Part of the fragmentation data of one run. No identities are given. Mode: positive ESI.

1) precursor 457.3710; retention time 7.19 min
**+++ (above 25% of base peak)** 421.348 439.356 455.352
**++ (5-25%)** 165.090 175.148 193.159 213.129 271.154 422.349 437.341 440.361 441.358
**+ (below 5%)** 121.100 133.101 145.100 159.117 161.133 177.090 228.151 309.264 413.337 419.339

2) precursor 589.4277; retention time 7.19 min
**+++ (above 25% of base peak)** 411.364 589.430
**++ (5-25%)** 412.363
**+ (below 5%)** 109.105 142.958 151.072 159.112 183.212 215.146 334.270 393.352 411.321 417.354 569.455 571.426 573.451 586.234 586.371 586.433 586.478 587.415 587.480

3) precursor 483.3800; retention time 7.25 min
**+++ (above 25% of base peak)** 483.380
**++ (5-25%)** 480.571 481.237 481.319 481.371
**+ (below 5%)** 89.062 95.083 164.147 203.130 237.174 250.111 257.145 291.166 315.182 337.227 341.264 416.362 444.355 462.358 466.373 480.390 481.522

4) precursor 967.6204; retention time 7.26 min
**+++ (above 25% of base peak)** 967.617
**++ (5-25%)** 483.375 495.249 513.359 921.617 922.646 963.681 965.631
**+ (below 5%)** 87.041 223.144 324.816 346.170 384.219 405.130 427.285 479.314 507.361 619.408 653.318 923.409 963.541 965.592

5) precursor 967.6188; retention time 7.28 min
**+++ (above 25% of base peak)** 967.618
**++ (5-25%)** 87.044 483.651 523.329 583.341 921.604 922.609 963.661 964.673 965.626 965.681
**+ (below 5%)** 85.061 123.078 165.091 201.135 357.285 363.179 445.278 453.347 543.362 864.565 966.065

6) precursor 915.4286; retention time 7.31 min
**+++ (above 25% of base peak)** 601.311 602.313
**++ (5-25%)** 315.099 527.241 603.319
**+ (below 5%)** 179.068 229.921 241.025 247.931 259.032 321.928 463.319 471.174 499.251 501.259 545.251 600.909 601.204 604.321 677.973 789.993 911.591

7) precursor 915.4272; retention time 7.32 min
**+++ (above 25% of base peak)** 601.312
**++ (5-25%)** 602.314 603.320 677.980 789.995
**+ (below 5%)** 179.066 180.082 259.031 315.098 321.925 425.177 443.172 453.943 499.238 501.263 527.236 528.228 535.386 545.239 565.966 601.224 911.608

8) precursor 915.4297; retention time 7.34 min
**+++ (above 25% of base peak)** 601.312 602.315
**++ (5-25%)** 315.095 603.325
**+ (below 5%)** 179.065 215.042 247.932 250.914 259.032 316.098 321.928 443.184 499.253 527.238 528.243 545.256 546.256 601.191 604.308 657.960 677.972 789.988

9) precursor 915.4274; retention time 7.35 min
**+++ (above 25% of base peak)** 601.312 602.315
**++ (5-25%)** 259.036 315.097 603.315 677.971 789.987
**+ (below 5%)** 158.986 229.921 316.104 333.108 453.906 471.176 499.237 501.254 527.249 545.251 565.959 604.302 869.606 911.642 912.606

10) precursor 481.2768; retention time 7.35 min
**+++ (above 25% of base peak)** 479.269 481.281
**++ (5-25%)** 125.057 133.084 134.103 135.115 151.077 176.108 198.222 207.109 255.211 302.940 308.310 365.132 368.144 377.336 425.347 445.947 449.326 460.353 461.371 479.359

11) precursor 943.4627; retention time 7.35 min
**+++ (above 25% of base peak)** 601.310 602.315
**++ (5-25%)** 87.043 179.066 259.038 315.097 481.271 481.319 485.362 499.239
**+ (below 5%)** 315.070 415.117 483.381 486.315 486.359 500.248 527.234 545.251 601.220 603.308 755.380 939.664

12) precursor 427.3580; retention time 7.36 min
**+++ (above 25% of base peak)** 165.091 427.353
**++ (5-25%)** 83.085 95.087 123.114 135.079 137.093 149.137 159.117 166.093 175.077 177.089 187.147 191.106 199.110 203.108 205.119 215.146 287.207 287.243 289.218 411.372

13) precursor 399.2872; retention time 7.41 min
**+++ (above 25% of base peak)** 382.370 399.286
**++ (5-25%)** 148.084 163.146 163.952 207.045 217.200 280.302 283.262 298.313 299.314 311.246 321.171 383.370 397.300 397.336
**+ (below 5%)** 149.086 176.938 328.839 364.176 379.325 397.244

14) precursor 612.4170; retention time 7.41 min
**+++ (above 25% of base peak)** 612.413
**++ (5-25%)** 81.031 117.090 159.115 291.219 601.919 609.398 609.941
**+ (below 5%)** 162.984 180.992 186.125 197.133 199.147 211.094 268.028 269.144 279.234 337.130 593.486 595.321 596.263 610.394

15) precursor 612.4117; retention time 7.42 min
**+++ (above 25% of base peak)** 612.416
**++ (5-25%)** 117.087 175.130 180.988 241.228 302.704 609.432 610.407
**+ (below 5%)** 142.062 190.117 193.016 215.091 267.150 311.106 390.262 580.474 598.452 601.925 609.386 609.488 610.454 610.498

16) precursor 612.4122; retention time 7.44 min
**+++ (above 25% of base peak)** 612.415
**++ (5-25%)** 117.086 186.123 233.177 273.184 389.251 546.370 609.416
**+ (below 5%)** 87.046 109.102 139.074 207.147 284.267 291.221 293.214 295.220 309.179 337.111 575.447 595.405 609.949 610.432

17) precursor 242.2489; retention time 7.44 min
**+++ (above 25% of base peak)** 242.249
**++ (5-25%)** 83.084 97.100 103.073 107.101 142.953 162.175

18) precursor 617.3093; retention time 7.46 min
**+++ (above 25% of base peak)** 615.454 617.308
**++ (5-25%)** 135.117 143.988 203.124 215.130 233.131 252.125 269.128 277.212 299.163 303.197 315.091 337.098 337.193 389.166 415.228 562.261 600.486 613.904 614.436 615.354

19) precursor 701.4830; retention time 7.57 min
**+++ (above 25% of base peak)** 701.487
**++ (5-25%)** 117.092 294.189 306.283 699.473
**+ (below 5%)** 101.095 108.085 147.021 185.114 191.146 233.179 271.122 303.049 321.006 333.164 351.295 357.952 384.307 587.378 619.314 647.299 698.480

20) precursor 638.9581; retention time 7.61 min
**+++ (above 25% of base peak)** 81.036 117.090 175.134 176.138 215.150 267.241 273.187 293.212 302.204 309.287 313.202 325.196 337.101 357.285 426.782 429.284 589.365 635.347 635.420 636.437 636.475 637.437

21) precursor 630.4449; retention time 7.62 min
**+++ (above 25% of base peak)** 117.091 175.134 186.125 233.176 389.282 627.426
**++ (5-25%)** 81.030 101.098 118.096 186.091 201.166 215.145 244.163 251.173 255.159 289.218 291.214 297.244 405.350 611.465 628.406 628.512

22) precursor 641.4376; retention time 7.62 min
**+++ (above 25% of base peak)** 641.436
**++ (5-25%)** 117.091 186.124 215.141 290.169 340.730 357.273 638.504 639.417 639.458
**+ (below 5%)** 115.075 244.132 244.174 261.180 311.292 337.171 372.250 438.341 621.451 638.463 638.961 639.332

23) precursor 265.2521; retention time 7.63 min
**+++ (above 25% of base peak)** 265.254
**++ (5-25%)** 83.086 95.087 97.099 111.113 123.115 126.116 135.114 137.128 140.116 161.094 196.949 223.974 247.246
**+ (below 5%)** 151.149

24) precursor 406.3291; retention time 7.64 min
**+++ (above 25% of base peak)** 406.331
**++ (5-25%)** 109.067 195.123 360.327 404.296
**+ (below 5%)** 119.091 135.111 142.943 150.136 168.100 186.115 206.111 295.224 295.278 301.213 303.220 306.290 351.309 363.319 377.282 389.318 404.365

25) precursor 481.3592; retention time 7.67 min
**+++ (above 25% of base peak)** 479.342 481.355
**++ (5-25%)** 96.090 107.087 123.103 125.097 190.092 191.187 203.185 239.176 353.088 370.347
**+ (below 5%)** 85.066 101.072 183.040 233.909 252.986 291.205 397.137 405.252 423.099 464.410

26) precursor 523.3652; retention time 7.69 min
**+++ (above 25% of base peak)** 523.359
**++ (5-25%)** 209.078 327.208 355.686 520.353 521.311 521.345 521.395
**+ (below 5%)** 101.077 142.027 183.103 185.136 235.149 240.193 272.270 307.265 362.271 405.284 408.317 413.322 427.284 480.320

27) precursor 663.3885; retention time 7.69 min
**+++ (above 25% of base peak)** 337.107 661.366
**++ (5-25%)** 108.084 121.098 132.105 223.136 257.215 265.086 331.223 337.243 338.109 349.277 352.142 365.206 417.022 522.533 523.531 634.428 659.483 660.458 660.505 661.487

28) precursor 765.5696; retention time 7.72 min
**+++ (above 25% of base peak)** 355.264 357.282 393.298 394.297
**++ (5-25%)** 245.157 247.172 309.261 337.111 337.252 358.278 373.278 395.298 431.381 449.222 714.553 729.551 730.553 731.573 747.544 748.554 748.600 763.495

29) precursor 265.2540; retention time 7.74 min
**+++ (above 25% of base peak)** 265.252
**++ (5-25%)** 81.072 95.086 97.102 111.118 123.117 135.115 137.133 148.081 152.148 165.169 247.241 248.249
**+ (below 5%)** 186.046 241.936 245.097

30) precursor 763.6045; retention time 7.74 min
**+++ (above 25% of base peak)** 393.299
**++ (5-25%)** 355.268 357.280 365.124 394.304 449.239 729.544
**+ (below 5%)** 175.145 185.131 211.150 305.244 309.257 337.253 358.278 375.271 395.301 464.281 730.561 759.514 760.445 761.521 761.587

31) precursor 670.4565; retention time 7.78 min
**+++ (above 25% of base peak)** 670.456
**++ (5-25%)** 117.094 667.432 667.507 667.976 668.417 668.461 668.504
**+ (below 5%)** 87.050 101.065 106.069 135.101 157.114 165.086 176.154 179.119 189.165 210.193 227.127 365.382 582.872 667.379

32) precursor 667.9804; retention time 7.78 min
**+++ (above 25% of base peak)** 117.090 175.135 325.201 418.288 664.479 665.490 666.417 667.975
**++ (5-25%)** 125.057 212.107 215.100 233.135 233.179 311.294 329.194 365.145 505.333 569.500 621.387 659.955 664.405 665.416

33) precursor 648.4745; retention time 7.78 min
**+++ (above 25% of base peak)** 337.104
**++ (5-25%)** 117.092 175.131 233.177 338.106 645.449
**+ (below 5%)** 118.087 121.067 164.930 204.158 214.157 262.195 271.202 273.219 320.227 357.281 427.349 645.508 645.881 646.419 646.481 646.941

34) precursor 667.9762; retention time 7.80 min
**+++ (above 25% of base peak)** 117.090 119.088 149.142 175.135 186.119 215.144 233.174 243.025 273.192 331.256 344.166 365.124 413.242 615.218 619.522 641.439 652.469 659.964 664.468 665.419 665.484 667.971

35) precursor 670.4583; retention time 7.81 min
**+++ (above 25% of base peak)** 670.457
**++ (5-25%)** 215.143 389.255 659.462 667.509 667.987 668.481
**+ (below 5%)** 81.030 115.057 117.092 175.131 176.139 186.124 215.172 298.277 302.209 357.277 523.281 563.396 636.498 667.363 667.409

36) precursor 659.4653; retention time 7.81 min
**+++ (above 25% of base peak)** 117.091 175.133 186.124 215.144 657.438 657.506
**++ (5-25%)** 133.086 204.085 233.177 244.164 273.194 302.197 305.134 359.258 389.264 390.255 424.377 563.361 640.390 656.412 656.462 656.531

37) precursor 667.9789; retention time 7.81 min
**+++ (above 25% of base peak)** 117.090 175.137 233.170 365.147 563.388 659.481 665.448 666.451 667.984
**++ (5-25%)** 90.976 151.071 186.123 291.221 315.282 321.242 331.180 331.730 332.207 355.262 479.415 505.336 544.388

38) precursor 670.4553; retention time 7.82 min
**+++ (above 25% of base peak)** 670.456
**++ (5-25%)** 117.090 244.165 667.509 667.980 668.475
**+ (below 5%)** 81.027 101.095 175.136 186.125 195.160 206.139 233.177 273.189 302.214 311.223 325.195 337.104 595.335 659.486 659.523 667.542

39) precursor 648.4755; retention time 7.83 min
**+++ (above 25% of base peak)** 337.105
**++ (5-25%)** 87.044 117.093 137.108 175.133 233.171 262.195 338.108 645.448
**+ (below 5%)** 99.082 115.076 135.092 138.113 153.090 157.125 161.131 195.152 337.033 347.246 367.264 465.354 642.468

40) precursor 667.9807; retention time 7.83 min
**+++ (above 25% of base peak)** 117.090 175.132 215.146 233.159 244.165 546.379 665.484 667.972
**++ (5-25%)** 81.032 162.988 186.124 242.193 311.296 331.221 337.114 387.231 536.676 633.450 659.459 659.975 665.360 665.440

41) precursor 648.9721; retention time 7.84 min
**+++ (above 25% of base peak)** 337.104
**++ (5-25%)** 117.089 175.132 204.153 338.108
**+ (below 5%)** 87.042 99.085 108.087 115.075 137.107 146.115 153.090 233.178 237.989 291.216 308.291 613.438 645.473 646.430 646.498 647.415 647.464

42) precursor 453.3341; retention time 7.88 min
**+++ (above 25% of base peak)** 453.335
**++ (5-25%)** 81.069 90.976 167.106 181.090 181.122 191.177 201.158 205.198 213.144 217.075 265.218 273.203 392.326 395.338 407.336 427.330 450.303 451.336 451.547
**+ (below 5%)** 133.100 215.177

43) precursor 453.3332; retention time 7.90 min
**+++ (above 25% of base peak)** 453.335
**++ (5-25%)** 85.098 95.090 109.065 119.094 121.103 123.119 177.167 201.163 202.164 203.180 230.199 391.204 391.354 392.340 393.325 395.329 401.219 415.268 437.355 451.294 451.357

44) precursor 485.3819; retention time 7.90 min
**+++ (above 25% of base peak)** 485.385
**++ (5-25%)** 220.923 444.662
**+ (below 5%)** 101.069 123.114 172.061 177.126 189.161 201.158 270.207 273.226 278.179 282.289 311.253 334.190 355.178 402.787 422.979 445.942 467.355 483.352 483.441

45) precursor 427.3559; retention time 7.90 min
**+++ (above 25% of base peak)** 427.353
**++ (5-25%)** 81.069 109.094 121.102 135.114 149.132 151.081 163.148 165.093 168.049 173.127 205.195 215.141 263.204 367.330 407.350 408.339 409.345 411.356 417.699 425.320 425.373

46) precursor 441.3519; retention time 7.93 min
**+++ (above 25% of base peak)** 438.504 441.355
**++ (5-25%)** 137.099 138.057 177.103 187.143 202.150 217.158 334.156 380.338 421.351 425.337 425.385 426.346 426.381 435.289 438.339 439.322 439.355 439.466 439.506
**+ (below 5%)** 280.218

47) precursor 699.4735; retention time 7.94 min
**+++ (above 25% of base peak)** 699.483
**++ (5-25%)** 81.030 215.144 244.166 306.280 337.105 540.459 697.000 697.471 697.520
**+ (below 5%)** 117.093 205.080 217.105 262.707 273.178 275.201 307.280 327.291 335.187 349.176 632.696 655.429

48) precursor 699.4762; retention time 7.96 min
**+++ (above 25% of base peak)** 306.278 699.478
**++ (5-25%)** 117.092 186.122 215.145 233.175 337.104 447.297 459.324 460.335 689.492 696.536 697.005 697.497 697.638
**+ (below 5%)** 133.080 175.131 176.134 196.980 338.101 407.353 415.231

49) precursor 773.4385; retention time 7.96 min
**+++ (above 25% of base peak)** 459.324 460.328
**++ (5-25%)** 337.105 338.103 461.327
**+ (below 5%)** 85.098 95.088 117.090 128.015 131.032 191.106 289.001 365.134 407.314 458.314 460.221 460.280 756.575 769.568 770.546 771.536 773.440

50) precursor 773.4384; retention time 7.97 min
**+++ (above 25% of base peak)** 337.105 459.323 460.329
**++ (5-25%)** 338.107 461.333
**+ (below 5%)** 191.127 234.124 261.157 337.149 341.247 407.316 430.141 449.454 459.977 460.274 598.378 620.419 754.588 769.525 771.591 771.625 773.438

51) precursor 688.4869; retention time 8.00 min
**+++ (above 25% of base peak)** 115.076 117.092 175.130 186.124 233.172 244.165 273.190 331.211 447.286
**++ (5-25%)** 81.029 157.104 215.149 235.163 291.226 302.205 389.243 505.341 545.366 685.464 685.502 686.121 686.482

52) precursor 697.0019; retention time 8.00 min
**+++ (above 25% of base peak)** 81.032 117.089 175.132 215.146 244.167 273.186 306.275 696.998
**++ (5-25%)** 99.072 130.091 185.143 213.108 311.293 331.215 505.341 621.422 661.468 679.465 688.497 689.496 694.497 695.029

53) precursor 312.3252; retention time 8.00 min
**+++ (above 25% of base peak)** 149.060 312.327
**++ (5-25%)** 95.086 105.033 107.878 111.113 123.078 142.948 143.980 232.185 233.163 240.132 257.238 270.280 273.220 310.312
**+ (below 5%)** 77.004 136.089 205.012 221.862 268.185 299.151

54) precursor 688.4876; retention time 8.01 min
**+++ (above 25% of base peak)** 117.090 175.132 186.125 215.141 233.175
**++ (5-25%)** 81.030 87.042 187.132 244.169 273.185 291.218 331.228 331.749 503.312 505.358 621.418 622.419 685.418 685.467 685.502 686.520 688.481

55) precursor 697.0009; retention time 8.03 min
**+++ (above 25% of base peak)** 117.089 175.133 273.190 302.207 313.198 337.104 506.312 688.996 697.001
**++ (5-25%)** 81.033 87.043 186.120 244.178 271.146 306.278 389.248 447.290 563.400 686.004 695.008 695.443 695.487

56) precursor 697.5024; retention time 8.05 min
**+++ (above 25% of base peak)** 99.078 101.099 117.092 135.119 175.135 233.177 255.157 273.197 311.298 331.726 389.263 447.299 505.337 688.487 688.990 689.456 695.501 697.493
**++ (5-25%)** 176.139 302.199 303.225 401.230

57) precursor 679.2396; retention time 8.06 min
**+++ (above 25% of base peak)** 337.105 365.136
**++ (5-25%)** 117.092 137.105 166.130 175.133 176.133 204.154 233.176 291.222 338.107 366.141 367.141 676.447 677.422
**+ (below 5%)** 123.114 124.080 133.083 204.036 536.545 675.481 677.521

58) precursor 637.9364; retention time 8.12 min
**+++ (above 25% of base peak)** 87.044 200.121 635.461 637.929
**++ (5-25%)** 81.030 81.069 133.091 229.117 229.156 255.162 258.163 259.169 287.179 290.091 337.099 477.335 617.405 618.466 630.435 634.445 634.484 635.433

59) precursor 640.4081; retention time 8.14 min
**+++ (above 25% of base peak)** 87.044 638.434 640.413
**++ (5-25%)** 200.120 229.140 311.292 325.190 617.414 637.451 637.498 637.930 638.377 638.503
**+ (below 5%)** 81.038 117.089 208.111 258.163 309.278 321.841 325.216 620.621 637.371

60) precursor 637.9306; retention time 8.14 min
**+++ (above 25% of base peak)** 87.045 287.182 635.456 637.926
**++ (5-25%)** 101.070 139.077 143.897 160.108 167.111 198.085 203.134 325.201 343.125 357.252 435.291 437.344 473.207 519.848 532.251 617.388 634.488 635.406

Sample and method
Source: Homo sapiens
Acquired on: maXis
Sample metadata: material: feces
Title: Danone fermentation study
